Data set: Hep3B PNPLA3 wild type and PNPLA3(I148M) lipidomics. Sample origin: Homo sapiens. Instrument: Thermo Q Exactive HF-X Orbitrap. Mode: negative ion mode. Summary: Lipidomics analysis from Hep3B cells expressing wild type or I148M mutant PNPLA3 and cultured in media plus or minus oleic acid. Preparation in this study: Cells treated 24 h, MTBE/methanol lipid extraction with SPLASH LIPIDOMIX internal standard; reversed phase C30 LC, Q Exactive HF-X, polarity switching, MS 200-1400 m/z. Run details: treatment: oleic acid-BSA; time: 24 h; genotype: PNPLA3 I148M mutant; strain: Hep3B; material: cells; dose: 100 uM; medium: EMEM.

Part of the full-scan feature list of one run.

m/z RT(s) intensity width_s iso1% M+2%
316.948 52 6.9e5 5 5 -
328.979 53 6.2e5 6 11 9
369.044 53 4.5e5 7 19 3
244.908 54 4.0e5 9 10 94
265.148 69 1.1e6 5 12 5
242.082 73 4.1e5 9 14 -
311.169 77 3.6e5 11 20 6
265.148 79 9.0e5 6 12 -
309.174 91 4.0e5 6 14 2
509.288 134 1.0e6 6 28 6
540.331 154 3.4e6 10 28 6
480.310 155 4.1e5 9 28 -
452.278 157 1.1e6 7 23 3
573.390 163 1.2e7 10 29 6
513.369 163 1.2e6 9 27 5
572.384 163 7.2e5 10 - -
566.346 164 1.9e6 11 28 6
248.960 165 2.5e6 22 6 -
226.978 165 4.6e5 24 - -
485.338 166 6.7e6 6 26 4
484.331 166 4.6e5 7 - -
478.294 168 2.5e6 7 25 4
568.362 239 6.3e6 12 32 6
508.341 239 6.6e5 11 24 7
226.978 242 5.0e5 34 - -
480.309 243 4.7e6 8 26 4
248.960 243 4.0e6 17 5 1
401.291 243 3.7e5 7 25 -
212.979 243 3.5e5 24 - -
860.590 327 7.1e5 16 - -
226.978 329 6.2e5 28 5 -
384.935 329 6.1e5 18 8 -
232.986 329 4.1e5 14 - -
327.254 329 3.8e5 11 21 -
248.960 329 6.3e6 17 4 1
813.598 329 3.9e6 17 52 14
745.610 329 3.7e6 12 52 15
281.248 329 3.2e6 11 20 2
762.600 329 1.3e6 16 50 14
725.642 329 1.2e6 12 48 12
381.174 329 7.1e5 10 25 -
397.169 329 5.8e5 11 27 -
742.632 329 3.4e5 16 42 -
859.587 330 1.1e6 16 - -
793.629 330 9.3e5 19 50 -
465.304 357 1.8e6 7 32 3
813.598 370 9.1e5 26 53 14
235.926 397 2.3e6 4 5 -
249.978 397 7.6e5 4 - -
231.931 397 4.5e5 4 - -
492.346 405 3.8e5 7 30 -
762.601 428 7.1e5 46 51 14
725.642 428 3.7e5 42 47 12
813.598 429 2.7e6 9 49 15
745.611 429 1.1e6 76 53 15
859.588 429 9.3e5 9 67 21
793.629 429 8.1e5 9 54 15
384.935 429 5.0e5 10 7 -
865.503 450 5.6e6 6 53 17
791.488 463 4.9e5 13 52 15
841.503 466 5.3e5 6 53 -
867.519 472 3.5e5 5 54 17
817.503 475 9.5e5 7 50 14
228.905 497 4.5e5 104 - -
235.926 498 7.2e5 4 - -
867.519 498 5.5e5 6 57 22
793.503 503 4.0e5 8 56 16
446.377 517 4.7e5 9 30 7
235.926 526 1.2e6 4 7 -
793.503 526 1.0e6 6 62 -
231.931 526 7.8e5 4 - -
249.978 526 4.4e5 4 - -
226.978 528 8.4e5 68 - -
1066.653 528 5.8e5 8 58 29
855.503 530 4.1e5 5 45 -
248.960 532 4.7e6 77 5 -
769.572 532 1.1e6 14 - -
384.935 532 3.4e5 18 - -
770.575 534 6.2e5 14 26 -
701.584 535 3.7e5 21 59 -
819.519 536 3.0e7 7 51 15
813.598 536 4.8e6 9 52 16
793.629 536 1.6e6 9 43 18
745.611 536 1.6e6 6 50 12
887.506 536 8.2e5 8 54 24
725.641 536 7.1e5 6 45 9
811.583 536 3.5e5 8 48 -
881.519 537 2.9e6 6 57 14
859.588 537 5.5e5 15 60 21
955.493 537 3.8e5 9 50 -
719.535 538 7.2e6 12 43 11
659.512 539 4.6e5 12 46 -
745.551 554 1.4e7 11 46 12
745.504 554 2.0e6 14 46 12
722.498 554 9.7e5 14 43 11
685.528 554 8.9e5 10 38 10
813.538 554 4.9e5 12 55 -
795.519 555 2.1e6 7 48 -
769.571 555 7.8e5 28 47 11
734.477 555 4.2e5 6 44 12
1054.653 561 3.7e5 8 68 26
821.534 562 1.1e6 7 - -
771.519 565 3.8e6 9 52 14
760.492 565 1.2e6 15 49 16
848.545 565 1.2e6 15 50 18
881.519 565 1.0e6 6 58 -
797.534 568 4.9e5 7 - -
798.531 570 8.6e5 16 49 14
748.514 571 3.7e6 17 43 12
907.535 573 3.1e6 6 54 16
806.498 577 8.5e5 8 53 18
832.514 583 2.2e6 8 - -
857.519 586 1.0e7 6 50 15
1084.664 586 4.4e5 7 53 28
1271.747 587 2.0e6 7 72 33
925.506 587 3.4e5 6 40 -
736.493 588 1.7e6 7 46 14
733.551 588 8.5e6 12 44 11
759.518 588 7.0e5 8 50 12
673.528 588 5.4e5 12 44 -
774.529 589 7.5e6 21 48 12
797.534 589 1.1e6 9 - -
821.534 591 1.8e6 8 51 17
883.535 593 6.4e7 6 53 16
833.519 593 3.6e6 7 46 14
745.610 593 2.1e6 10 50 15
951.522 593 1.8e6 8 60 17
725.642 593 1.1e6 9 45 20
719.487 593 8.5e5 16 41 -
1768.074 593 5.9e5 4 104 65
1019.509 594 5.7e5 7 52 18
1013.493 594 3.4e5 5 42 -
732.483 597 1.2e6 11 44 12
782.498 597 1.2e6 9 59 16
909.550 598 8.8e5 6 56 16
248.960 600 3.3e6 39 - -
736.517 603 5.0e5 10 41 9
859.535 604 3.1e6 6 45 15
800.545 604 2.7e6 32 51 14
808.514 605 4.0e6 8 54 15
758.498 605 1.8e6 12 47 15
759.564 606 4.7e5 14 42 16
824.545 609 6.8e6 14 49 -
1022.662 609 7.6e5 6 51 21
834.528 609 3.7e5 11 58 -
1068.669 610 9.6e6 8 63 23
1136.656 610 7.5e5 7 54 23
762.530 613 8.2e5 6 40 -
795.519 613 4.2e5 11 63 -
745.503 614 1.4e6 17 45 -
850.561 616 7.0e6 13 54 17
736.492 616 6.5e6 7 52 13
828.563 616 2.4e6 5 45 12
784.514 616 7.8e5 8 42 -
823.550 616 6.7e5 11 - -
821.535 617 5.4e5 8 - -
822.533 618 4.9e5 11 - -
847.550 619 6.8e5 8 67 -
812.546 619 5.7e5 12 57 -
859.535 622 9.9e5 6 55 18
762.507 623 2.1e7 7 49 13
747.518 623 3.9e6 8 43 13
830.495 623 7.2e5 7 61 -
730.619 624 3.6e6 14 28 6
1094.684 624 6.4e5 9 68 25
729.616 626 6.8e6 14 - -
883.535 626 6.2e6 6 51 -
622.467 626 1.9e6 8 42 8
554.479 626 1.4e6 8 35 11
771.519 626 7.5e5 9 46 -
719.587 626 4.9e5 14 49 -
797.603 627 1.1e7 16 54 14
747.610 627 7.8e5 14 - -
826.560 628 1.7e6 18 55 -
843.593 628 1.0e6 14 56 23
847.535 628 4.8e5 7 - -
906.616 628 4.1e5 9 63 -
859.587 629 3.5e5 12 - -
885.550 630 7.6e6 6 57 16
753.542 630 8.4e5 9 53 17
838.561 630 6.0e5 12 - -
788.546 631 1.9e6 13 43 13
909.551 631 4.5e5 5 73 -
813.598 631 4.2e6 21 49 13
777.634 631 2.6e6 13 47 13
841.522 631 1.4e6 9 46 18
909.508 631 3.9e5 8 52 -
709.647 632 2.8e6 13 46 13
1548.072 632 3.6e5 4 66 53
773.534 633 6.1e7 8 48 13
725.642 633 1.3e6 19 59 18
871.535 634 4.1e6 6 54 15
738.508 634 9.5e5 9 33 -
1476.100 634 9.1e5 6 89 56
784.514 634 5.1e5 11 60 -
750.508 636 8.4e5 9 53 -
214.499 637 3.5e5 11 - -
747.566 638 1.2e8 9 45 11
687.544 638 7.5e6 9 38 10
815.554 638 3.3e6 12 46 14
1450.133 638 2.8e6 7 88 43
877.525 638 4.7e5 11 48 -
1518.118 638 4.4e5 9 87 45
747.941 638 4.2e5 5 - -
797.603 639 6.3e6 11 - -
1443.113 639 6.4e5 5 78 -
740.547 639 1.7e7 7 40 11
729.616 639 5.9e6 17 49 14
580.495 639 2.4e6 10 40 -
739.542 639 1.0e6 7 - -
810.529 640 5.9e5 9 46 -
293.176 642 3.8e5 137 - -
798.606 644 3.3e6 11 25 -
648.482 644 2.6e6 10 41 11
777.634 645 1.2e6 5 50 16
773.534 647 1.0e7 7 47 -
659.514 647 2.4e6 6 37 9
719.587 647 4.8e5 10 42 -
235.926 648 8.7e6 4 - -
850.561 648 5.0e6 14 55 -
249.978 648 3.3e6 4 - -
746.610 648 2.1e6 11 38 9
231.931 648 1.4e6 4 - -
563.228 648 9.3e5 6 27 35
762.599 648 6.4e5 10 49 13
561.228 648 6.3e5 6 - -
560.228 648 6.0e5 6 - -
233.930 648 5.9e5 4 - -
562.229 648 5.5e5 6 - -
557.229 648 4.8e5 6 31 57
365.342 648 3.7e5 6 30 -
311.169 648 3.6e5 9 22 -
248.960 649 1.1e7 10 5 1
799.550 649 6.7e6 6 49 -
782.638 649 5.4e6 13 50 14
745.611 649 2.4e6 11 - -
738.509 649 7.7e5 6 41 12
505.351 649 4.6e5 8 38 -
761.531 649 3.7e5 6 - -
732.497 649 3.6e5 5 - -
759.519 650 7.6e5 6 44 -
698.558 650 5.9e5 4 40 12
712.493 650 4.4e5 6 43 -
744.564 651 4.2e6 5 51 12
235.926 651 2.5e6 4 - -
249.978 651 1.1e6 4 - -
473.282 652 4.0e5 13 40 -
812.551 653 1.4e6 4 46 27
818.518 653 4.4e5 12 43 -
648.482 653 4.2e5 5 - -
814.601 654 9.8e5 11 26 -
793.629 654 6.9e5 10 41 -
799.609 654 5.3e5 6 21 -
830.496 655 6.5e5 9 42 16
762.508 655 2.1e7 10 47 13
750.530 655 1.2e7 13 45 11
876.577 655 5.9e6 12 54 16
773.582 658 4.6e6 10 45 13
911.563 658 8.9e5 10 49 12
788.524 661 8.6e7 8 49 14
856.511 661 1.8e6 8 51 14
885.550 661 1.8e6 5 54 22
709.647 661 1.0e6 12 62 -
1578.053 661 9.9e5 5 93 43
918.482 661 3.4e5 7 46 -
1520.069 662 9.8e5 8 110 41
720.498 662 5.6e5 8 42 -
909.550 663 3.6e6 6 55 -
844.533 667 1.5e6 17 55 18
1508.090 667 8.5e5 11 94 55
776.545 668 8.1e7 15 47 12
826.561 668 3.8e7 10 52 15
716.523 668 1.9e6 19 49 10
1558.105 668 8.7e5 8 96 66
894.548 668 6.4e5 11 64 25
746.514 668 4.4e5 9 - -
1535.110 669 7.9e5 14 56 20
776.612 670 4.9e5 12 - -
1584.122 671 8.1e5 10 89 48
776.478 671 4.8e5 12 - -
1534.106 671 8.1e5 11 - -
758.535 671 4.3e5 7 - -
920.565 672 6.0e5 10 - -
852.576 673 3.1e7 11 51 16
787.550 673 6.2e5 9 - -
734.498 673 5.2e5 10 - -
860.546 673 4.4e5 8 - -
805.570 674 1.7e6 23 - -
1610.135 674 5.3e5 10 86 48
834.530 675 8.1e6 9 51 16
1561.123 675 4.8e5 14 - -
1593.095 675 4.5e5 7 70 59
861.550 676 3.7e7 6 51 15
1619.110 676 5.3e5 6 89 44
929.539 676 4.3e5 7 54 -
870.548 677 1.1e6 18 - -
840.554 677 5.2e5 7 47 -
749.582 678 5.5e6 10 46 12
568.495 678 1.1e6 7 45 -
636.482 678 5.4e5 6 47 -
802.561 678 6.0e7 23 48 14
738.509 678 4.4e7 7 47 12
235.926 678 1.1e6 4 - -
1496.069 678 8.8e5 7 82 45
806.496 678 7.1e5 7 50 -
878.592 679 8.7e5 16 50 22
871.551 679 5.9e5 18 - -
1504.039 679 4.6e5 4 94 -
760.514 680 1.1e7 11 46 12
688.493 680 3.5e6 21 40 13
1522.085 681 9.0e5 13 - -
911.566 682 3.6e6 6 51 18
1524.092 682 5.6e5 11 32 -
214.495 682 4.1e5 16 - -
1643.113 683 9.7e5 7 128 68
721.504 683 6.8e5 6 50 -
885.550 684 2.1e8 6 53 16
1772.106 684 1.9e6 4 85 57
214.498 684 6.7e5 10 - -
886.035 684 5.3e5 7 51 -
770.722 684 4.4e5 11 - -
758.402 684 3.8e5 9 - -
764.524 684 1.4e8 9 48 14
1651.080 684 3.2e6 6 94 46
953.538 684 1.7e6 6 50 17
1523.088 684 1.2e6 10 - -
877.921 684 6.0e5 7 - -
893.286 684 5.5e5 4 - -
221.387 684 4.5e5 6 - -
231.931 685 2.5e6 8 - -
832.511 685 1.9e6 10 52 -
1530.054 685 1.6e6 7 93 45
848.545 687 4.4e5 15 61 -
1552.055 687 4.1e5 6 89 -
747.519 688 1.7e7 8 47 14
1548.099 688 5.5e5 6 72 35
786.530 689 2.1e7 10 48 14
714.508 689 1.2e7 13 44 -
235.926 690 6.9e5 3 - -
790.539 691 9.6e6 7 49 15
828.577 691 2.9e7 14 53 15
761.581 692 2.3e6 13 46 13
896.564 693 8.5e5 11 48 -
782.496 693 3.5e5 16 55 -
861.550 695 1.4e6 7 - -
773.534 697 1.7e7 9 49 13
841.523 697 3.6e5 9 63 -
810.530 698 1.4e7 10 49 15
740.524 699 3.7e7 8 46 12
808.512 699 1.1e6 10 47 -
746.514 701 4.4e6 7 - -
836.545 702 3.6e6 10 51 18
800.546 702 5.0e5 16 59 -
840.577 704 4.2e5 13 55 -
797.536 705 7.8e5 8 44 19
764.546 706 2.9e6 11 47 14
772.529 706 1.7e6 10 - -
873.550 707 6.1e5 7 49 -
797.605 708 4.1e7 12 47 12
796.599 708 2.6e6 13 - -
865.592 708 1.4e6 13 50 16
752.524 708 1.0e6 10 47 14
824.545 708 1.0e6 13 51 -
737.584 709 8.7e5 13 46 15
1096.700 711 1.0e6 8 63 22
878.592 711 8.0e5 17 67 21
790.562 712 1.4e7 15 46 13
858.550 714 4.7e5 14 - -
709.552 714 4.0e6 7 40 10
850.558 716 3.8e5 11 42 -
775.551 717 1.9e6 8 - -
875.566 717 3.8e5 6 58 15
801.566 718 2.6e6 9 - -
849.550 718 3.9e5 8 - -
854.592 719 6.1e6 17 51 16
702.508 719 2.3e6 10 43 11
810.567 719 5.3e5 16 49 15
913.581 719 3.9e5 9 48 12
764.524 720 1.5e7 8 49 -
816.577 720 7.8e6 19 50 15
887.566 721 1.1e7 7 54 17
832.511 721 5.0e5 8 58 -
911.566 721 6.1e5 6 60 -
834.528 724 7.8e5 10 55 -
766.539 725 1.8e7 9 47 13
728.524 726 7.6e6 9 43 12
840.576 726 1.3e6 15 50 -
722.514 727 4.7e6 7 46 11
757.647 727 3.8e5 8 46 19
582.511 729 2.5e7 7 39 9
536.505 729 2.2e6 7 37 8
778.539 729 1.8e6 10 51 15
572.482 729 1.2e6 9 36 30
599.501 729 1.1e6 9 42 7
650.498 730 1.4e7 8 40 9
752.524 730 1.3e7 7 47 12
820.511 730 5.4e5 7 47 13
748.530 731 3.7e6 10 46 14
774.530 733 3.0e6 12 49 -
813.598 733 1.8e6 61 - -
